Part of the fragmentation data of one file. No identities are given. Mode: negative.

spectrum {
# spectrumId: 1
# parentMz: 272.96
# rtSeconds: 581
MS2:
(114.94,5),
(158.88,100),
(228.89,25)
}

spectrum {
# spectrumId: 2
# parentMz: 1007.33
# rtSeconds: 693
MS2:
(503.22,100)
}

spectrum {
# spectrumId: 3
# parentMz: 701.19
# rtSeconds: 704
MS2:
(665.21,100)
}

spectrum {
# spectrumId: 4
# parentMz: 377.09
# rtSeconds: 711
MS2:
(214.99,8),
(341.10,100)
}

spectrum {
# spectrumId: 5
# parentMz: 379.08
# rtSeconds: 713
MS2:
(217.10,9),
(341.13,100),
(342.14,20),
(343.11,10)
}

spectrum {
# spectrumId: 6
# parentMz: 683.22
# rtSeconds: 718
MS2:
(341.07,100)
}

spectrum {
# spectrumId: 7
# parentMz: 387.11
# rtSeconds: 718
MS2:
(341.09,100)
}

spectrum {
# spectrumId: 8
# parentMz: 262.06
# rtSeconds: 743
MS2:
(95.96,20),
(127.97,8),
(137.97,5),
(141.90,83),
(157.94,94),
(172.01,7),
(199.98,11),
(201.92,100),
(217.99,22),
(218.94,5),
(243.97,11)
}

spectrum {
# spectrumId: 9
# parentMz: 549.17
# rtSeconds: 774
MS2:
(503.17,100)
}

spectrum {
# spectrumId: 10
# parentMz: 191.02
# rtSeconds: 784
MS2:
(110.95,100),
(172.97,21)
}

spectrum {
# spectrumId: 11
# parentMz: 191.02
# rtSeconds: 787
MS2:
(110.93,100),
(172.97,22)
}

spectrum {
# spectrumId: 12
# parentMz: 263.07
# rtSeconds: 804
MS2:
(128.00,100),
(215.08,7),
(244.95,39)
}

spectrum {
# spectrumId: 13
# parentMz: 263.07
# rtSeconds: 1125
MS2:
(127.90,100),
(215.05,7),
(245.05,36)
}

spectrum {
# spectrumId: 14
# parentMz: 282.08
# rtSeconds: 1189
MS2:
(149.93,100)
}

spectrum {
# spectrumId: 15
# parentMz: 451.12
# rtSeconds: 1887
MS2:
(136.90,76),
(253.08,5),
(270.97,100),
(289.10,44),
(313.04,7),
(405.11,22)
}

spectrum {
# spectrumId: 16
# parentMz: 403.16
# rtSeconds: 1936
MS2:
(143.00,4),
(149.05,15),
(161.07,33),
(179.04,100),
(223.03,5),
(241.02,7),
(385.19,11)
}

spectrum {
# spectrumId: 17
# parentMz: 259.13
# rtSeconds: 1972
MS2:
(127.93,100),
(223.11,4),
(241.08,65)
}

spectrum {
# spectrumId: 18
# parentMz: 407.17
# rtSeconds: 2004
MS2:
(203.03,100)
}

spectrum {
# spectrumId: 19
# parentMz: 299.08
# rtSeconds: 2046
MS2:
(136.94,100)
}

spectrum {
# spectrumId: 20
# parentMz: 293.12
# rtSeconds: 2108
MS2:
(128.00,100),
(130.93,28),
(257.12,5),
(275.13,88)
}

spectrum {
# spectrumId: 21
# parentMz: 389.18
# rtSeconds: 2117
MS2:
(191.06,5),
(209.07,100),
(227.17,10),
(371.08,43)
}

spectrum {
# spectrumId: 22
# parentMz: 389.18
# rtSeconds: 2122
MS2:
(162.95,5),
(164.14,7),
(191.05,5),
(209.05,100),
(227.07,8),
(371.15,38)
}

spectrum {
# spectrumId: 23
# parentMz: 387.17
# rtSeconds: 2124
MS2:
(163.10,100),
(207.10,7),
(369.24,25)
}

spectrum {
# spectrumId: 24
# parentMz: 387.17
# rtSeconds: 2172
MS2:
(163.03,100),
(225.04,7),
(369.24,24)
}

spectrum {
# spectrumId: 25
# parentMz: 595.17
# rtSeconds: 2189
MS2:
(259.04,46),
(260.13,6),
(269.04,100),
(270.13,14),
(287.04,61),
(288.13,11),
(567.18,17),
(568.33,5),
(577.16,24),
(578.26,6)
}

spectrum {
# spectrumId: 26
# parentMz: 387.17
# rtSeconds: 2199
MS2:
(163.12,100),
(207.08,15),
(369.22,14)
}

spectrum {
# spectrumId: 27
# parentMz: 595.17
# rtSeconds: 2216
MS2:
(259.02,45),
(260.15,7),
(269.05,100),
(270.12,19),
(287.05,63),
(288.13,12),
(567.28,13),
(568.27,6),
(577.14,22),
(578.17,8)
}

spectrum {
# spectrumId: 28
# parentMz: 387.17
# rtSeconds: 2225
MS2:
(163.02,41),
(207.09,100),
(369.20,22)
}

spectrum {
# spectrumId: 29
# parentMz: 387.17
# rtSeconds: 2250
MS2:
(163.11,48),
(207.10,100),
(369.28,25)
}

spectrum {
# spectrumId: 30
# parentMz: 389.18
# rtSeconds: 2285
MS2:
(118.97,7),
(143.02,5),
(147.06,5),
(160.94,6),
(209.03,95),
(210.97,4),
(227.08,12),
(329.17,5),
(371.23,100)
}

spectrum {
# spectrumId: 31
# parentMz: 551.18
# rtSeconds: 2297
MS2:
(193.05,14),
(341.12,13),
(389.09,100)
}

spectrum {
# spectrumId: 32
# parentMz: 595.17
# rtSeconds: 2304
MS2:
(167.02,4),
(196.98,7),
(235.08,5),
(312.17,5),
(329.06,100),
(359.13,34),
(413.14,9),
(433.09,24),
(501.08,5),
(577.21,12)
}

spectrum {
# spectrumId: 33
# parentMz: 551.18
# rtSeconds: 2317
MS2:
(192.96,55),
(195.01,9),
(341.08,6),
(389.02,100)
}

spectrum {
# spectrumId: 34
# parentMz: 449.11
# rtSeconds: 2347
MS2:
(166.99,7),
(287.12,8),
(329.10,100),
(359.04,17),
(431.14,6)
}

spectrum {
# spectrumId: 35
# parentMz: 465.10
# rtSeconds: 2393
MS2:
(150.96,21),
(285.05,100),
(303.16,12),
(339.05,24),
(447.23,8)
}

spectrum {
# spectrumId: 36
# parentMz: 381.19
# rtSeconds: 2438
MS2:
(335.22,31),
(363.18,100)
}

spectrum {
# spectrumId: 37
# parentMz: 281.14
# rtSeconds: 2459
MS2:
(123.04,5),
(171.10,9),
(189.06,4),
(201.07,4),
(207.13,5),
(219.07,8),
(237.10,100)
}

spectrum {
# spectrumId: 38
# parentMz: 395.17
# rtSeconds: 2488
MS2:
(231.09,11),
(259.27,6),
(271.22,8),
(277.17,6),
(289.22,7),
(307.26,10),
(323.28,8),
(333.20,27),
(351.21,100),
(359.19,7),
(377.13,61)
}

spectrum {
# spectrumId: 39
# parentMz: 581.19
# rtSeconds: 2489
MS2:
(223.04,30),
(311.99,5),
(313.06,5),
(419.00,100)
}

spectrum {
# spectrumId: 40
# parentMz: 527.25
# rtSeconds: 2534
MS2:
(321.29,8),
(347.30,9),
(483.26,100),
(484.31,6),
(509.40,5)
}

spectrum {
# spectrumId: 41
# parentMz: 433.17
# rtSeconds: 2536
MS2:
(249.03,11),
(267.04,10),
(312.16,8),
(313.11,100),
(343.09,19),
(415.19,7)
}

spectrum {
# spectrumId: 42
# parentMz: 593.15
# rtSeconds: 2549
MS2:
(283.11,5),
(285.03,100),
(311.03,46),
(323.13,9),
(353.14,6),
(413.16,10),
(503.12,27)
}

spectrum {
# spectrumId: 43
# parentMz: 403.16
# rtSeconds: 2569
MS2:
(179.01,26),
(223.03,100)
}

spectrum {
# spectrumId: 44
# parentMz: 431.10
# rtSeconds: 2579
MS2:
(311.05,100),
(341.15,5)
}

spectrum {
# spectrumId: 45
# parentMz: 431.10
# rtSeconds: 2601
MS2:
(311.06,100),
(341.18,9)
}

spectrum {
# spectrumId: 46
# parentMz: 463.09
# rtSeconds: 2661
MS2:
(300.00,20),
(300.98,100),
(342.08,9),
(343.16,5)
}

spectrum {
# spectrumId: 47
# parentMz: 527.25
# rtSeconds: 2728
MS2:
(158.88,5),
(160.91,11),
(275.19,7),
(303.18,24),
(321.25,5),
(347.29,28),
(365.14,25),
(465.36,15),
(497.35,100),
(499.40,75),
(509.20,6)
}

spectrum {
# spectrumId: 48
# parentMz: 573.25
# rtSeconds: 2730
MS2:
(527.28,100)
}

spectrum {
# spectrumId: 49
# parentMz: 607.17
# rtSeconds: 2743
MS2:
(284.02,16),
(299.03,100)
}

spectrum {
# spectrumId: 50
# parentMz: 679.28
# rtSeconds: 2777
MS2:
(635.32,100)
}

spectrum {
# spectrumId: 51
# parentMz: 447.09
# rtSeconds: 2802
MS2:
(255.03,10),
(283.99,80),
(285.05,100),
(320.07,12),
(327.07,44),
(357.06,7)
}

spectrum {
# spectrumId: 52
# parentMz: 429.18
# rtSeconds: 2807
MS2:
(142.96,4),
(161.06,12),
(178.98,13),
(205.12,40),
(249.13,100),
(385.17,13),
(411.14,9)
}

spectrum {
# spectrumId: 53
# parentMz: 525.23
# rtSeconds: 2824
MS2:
(363.24,100),
(364.27,67),
(405.20,13),
(406.22,8)
}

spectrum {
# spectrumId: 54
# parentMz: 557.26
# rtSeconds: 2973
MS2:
(511.24,100)
}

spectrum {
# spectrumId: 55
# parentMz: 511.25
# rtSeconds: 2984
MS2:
(160.96,7),
(349.20,100),
(350.22,21),
(481.26,7),
(482.41,4),
(483.33,16),
(484.37,8)
}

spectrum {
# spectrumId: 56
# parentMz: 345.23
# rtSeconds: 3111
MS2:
(171.10,30),
(201.07,100),
(221.15,9),
(239.14,26),
(251.23,15),
(257.19,61),
(269.25,5),
(291.19,42),
(309.29,37),
(327.16,60)
}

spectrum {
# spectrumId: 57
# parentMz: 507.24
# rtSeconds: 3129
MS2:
(461.16,100)
}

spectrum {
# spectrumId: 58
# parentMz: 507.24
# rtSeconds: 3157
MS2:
(461.17,12),
(462.19,100)
}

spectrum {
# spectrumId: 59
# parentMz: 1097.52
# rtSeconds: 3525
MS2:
(469.45,4),
(487.39,4),
(645.36,31),
(646.41,12),
(909.46,22),
(910.50,12),
(953.44,57),
(954.54,25),
(971.43,100),
(972.47,57),
(1079.46,11),
(1080.47,7)
}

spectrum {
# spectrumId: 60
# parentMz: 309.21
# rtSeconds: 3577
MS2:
(195.13,13),
(291.22,100)
}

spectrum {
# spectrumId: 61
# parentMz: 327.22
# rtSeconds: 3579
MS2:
(183.03,41),
(195.13,10),
(211.06,85),
(251.14,13),
(269.25,20),
(273.24,4),
(291.19,100),
(309.28,53)
}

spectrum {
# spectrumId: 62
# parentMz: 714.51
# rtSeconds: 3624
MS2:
(255.22,34),
(279.23,100),
(452.35,14),
(668.22,4),
(696.89,9),
(697.52,12)
}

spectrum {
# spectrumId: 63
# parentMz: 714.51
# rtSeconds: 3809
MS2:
(255.16,32),
(256.18,7),
(279.23,100),
(280.26,27),
(452.28,10),
(453.28,6)
}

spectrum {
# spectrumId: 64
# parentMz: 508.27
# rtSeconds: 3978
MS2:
(293.20,100),
(490.25,49)
}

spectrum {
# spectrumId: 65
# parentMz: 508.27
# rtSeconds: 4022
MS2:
(293.20,100),
(490.26,60)
}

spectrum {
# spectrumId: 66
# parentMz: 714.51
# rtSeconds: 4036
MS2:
(255.21,39),
(256.32,6),
(279.23,100),
(280.28,17),
(452.24,18)
}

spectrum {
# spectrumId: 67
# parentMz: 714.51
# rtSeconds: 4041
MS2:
(255.17,35),
(279.23,100),
(452.34,14)
}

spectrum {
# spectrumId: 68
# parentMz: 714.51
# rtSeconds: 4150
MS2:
(255.20,37),
(256.30,8),
(279.23,100),
(280.23,19),
(452.32,19)
}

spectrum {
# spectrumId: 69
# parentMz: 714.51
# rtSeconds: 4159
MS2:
(255.20,36),
(279.23,100),
(452.35,17)
}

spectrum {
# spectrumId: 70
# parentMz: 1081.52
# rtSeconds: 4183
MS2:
(321.01,5),
(339.05,7),
(435.24,8),
(497.10,100),
(498.13,12),
(1063.42,11),
(1064.43,7)
}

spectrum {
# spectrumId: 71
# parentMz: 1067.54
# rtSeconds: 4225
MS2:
(457.49,14),
(583.44,20),
(651.44,51),
(652.40,24),
(697.46,14),
(723.38,17),
(733.46,46),
(734.52,20),
(741.30,43),
(742.48,24),
(879.39,83),
(880.45,37),
(921.56,27),
(941.62,21),
(967.54,85),
(968.53,50),
(1049.36,100),
(1050.49,37)
}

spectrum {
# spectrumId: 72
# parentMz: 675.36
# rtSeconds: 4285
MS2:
(235.09,6),
(397.22,100),
(415.12,39),
(633.51,5)
}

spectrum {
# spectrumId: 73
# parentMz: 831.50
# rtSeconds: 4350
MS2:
(241.06,29),
(255.15,49),
(256.27,9),
(277.31,16),
(297.01,17),
(315.03,4),
(391.23,62),
(392.34,12),
(413.22,8),
(553.30,100),
(554.39,25),
(571.26,20),
(572.40,9),
(575.30,26),
(576.27,5)
}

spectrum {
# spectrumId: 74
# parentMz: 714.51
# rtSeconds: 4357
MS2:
(255.20,36),
(279.23,100),
(452.33,20)
}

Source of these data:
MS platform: LTQ-FT
